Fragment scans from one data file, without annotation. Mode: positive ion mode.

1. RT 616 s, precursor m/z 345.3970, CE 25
strong (>30%): 89.0603 328.2045
medium (5-30%): 90.0636 133.0860 134.0893 177.1121 178.1154
weak (<5%): 59.0612 87.0447 222.1416 240.1520 283.2628 284.1782 327.2011

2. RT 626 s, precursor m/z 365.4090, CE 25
strong (>30%): 59.0612

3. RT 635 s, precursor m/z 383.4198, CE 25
strong (>30%): 327.0778
medium (5-30%): 57.0710 59.0615 89.0606 253.0705 341.2361 359.2466
weak (<5%): 87.0449 109.1015 133.0860 181.0495 197.0267 233.0360 255.2431

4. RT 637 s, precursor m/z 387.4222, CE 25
strong (>30%): 105.0703
medium (5-30%): 121.0650
weak (<5%): 69.0343 85.0290 119.0494 129.0547 147.0652 267.1225

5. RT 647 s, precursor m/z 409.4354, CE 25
strong (>30%): 89.0603

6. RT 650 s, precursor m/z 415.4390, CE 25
strong (>30%): 119.0857
medium (5-30%): 89.0602 135.0804
weak (<5%): 107.0859 133.0648 133.0859 177.1120

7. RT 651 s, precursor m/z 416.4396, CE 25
strong (>30%): 119.0858 120.0891
medium (5-30%): 89.0603 133.0860 135.0805
weak (<5%): 59.0612 69.0343 73.0291 87.0446 107.0859 133.0648 136.0838 319.2841 399.2224

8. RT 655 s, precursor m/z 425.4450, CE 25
strong (>30%): 425.1358

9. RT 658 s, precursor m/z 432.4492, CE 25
strong (>30%): 89.0603 119.0858 133.0860 415.2116 415.2535
medium (5-30%): 135.0805 177.1122
weak (<5%): 69.0343 87.0447 107.0859 129.0548 221.1382 281.1382 309.2786

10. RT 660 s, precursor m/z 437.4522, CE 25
strong (>30%): 57.0708 59.0612 87.0447 89.0603 95.0861 133.0860 303.1201
medium (5-30%): 99.0445

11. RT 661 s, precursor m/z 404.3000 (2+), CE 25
strong (>30%): 105.0703 121.0650 387.1798
medium (5-30%): 69.0342 129.0547 147.0651 267.1225
weak (<5%): 83.0498 85.0290 93.0704 111.0444 119.0493 281.1017 369.1695

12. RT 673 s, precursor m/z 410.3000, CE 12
strong (>30%): 387.1798
weak (<5%): 369.1693 404.2065

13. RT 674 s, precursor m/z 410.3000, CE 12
strong (>30%): 387.1799
weak (<5%): 369.1694 404.2065

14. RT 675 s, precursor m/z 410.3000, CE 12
strong (>30%): 387.1799
weak (<5%): 369.1696 404.2066

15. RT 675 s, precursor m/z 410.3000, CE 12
strong (>30%): 387.1798
weak (<5%): 369.1694 404.2065

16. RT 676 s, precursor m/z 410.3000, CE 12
strong (>30%): 387.1798
weak (<5%): 369.1694 404.2065

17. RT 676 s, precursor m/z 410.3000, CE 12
strong (>30%): 387.1798
weak (<5%): 369.1696 404.2064

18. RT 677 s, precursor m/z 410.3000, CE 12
strong (>30%): 387.1799
weak (<5%): 369.1696 404.2066

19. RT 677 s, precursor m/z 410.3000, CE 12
strong (>30%): 387.1799
weak (<5%): 369.1696 404.2066

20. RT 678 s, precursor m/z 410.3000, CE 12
strong (>30%): 387.1799
weak (<5%): 369.1696 404.2066

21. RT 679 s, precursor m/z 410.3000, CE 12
strong (>30%): 387.1798
weak (<5%): 369.1696 404.2065

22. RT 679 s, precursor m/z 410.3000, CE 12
strong (>30%): 387.1799
weak (<5%): 369.1694 404.2066

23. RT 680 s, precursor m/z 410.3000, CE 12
strong (>30%): 387.1798
weak (<5%): 369.1696 404.2064

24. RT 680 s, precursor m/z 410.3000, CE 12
strong (>30%): 387.1799
weak (<5%): 369.1694 404.2066

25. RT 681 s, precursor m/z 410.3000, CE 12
strong (>30%): 387.1798
weak (<5%): 369.1693 404.2065

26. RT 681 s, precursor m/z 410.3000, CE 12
strong (>30%): 387.1798
weak (<5%): 369.1694 404.2065

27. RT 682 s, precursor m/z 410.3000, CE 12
strong (>30%): 387.1798
weak (<5%): 369.1694 404.2066

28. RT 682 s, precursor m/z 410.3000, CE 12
strong (>30%): 387.1798
weak (<5%): 369.1693 404.2065

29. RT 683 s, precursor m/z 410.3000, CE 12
strong (>30%): 387.1798
weak (<5%): 369.1696 404.2066

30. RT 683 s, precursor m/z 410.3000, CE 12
strong (>30%): 387.1806
weak (<5%): 369.1694 404.2066

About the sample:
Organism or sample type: Mus musculus
Acquired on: Thermo Q Exactive Plus Orbitrap
Preparation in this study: Liver homogenized in water, extracted with CHCl3/MeOH with internal standards, phase separation with ammonium acetate; direct infusion ESI positive on Q Exactive Plus, LipidXplorer quantification.
Study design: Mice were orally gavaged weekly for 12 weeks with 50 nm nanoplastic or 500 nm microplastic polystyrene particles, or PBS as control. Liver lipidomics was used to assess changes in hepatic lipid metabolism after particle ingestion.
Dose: 100 mg/kg body weight weekly
Time: 12 weeks
Material: liver
Treatment: 500 nm polystyrene microplastic
Data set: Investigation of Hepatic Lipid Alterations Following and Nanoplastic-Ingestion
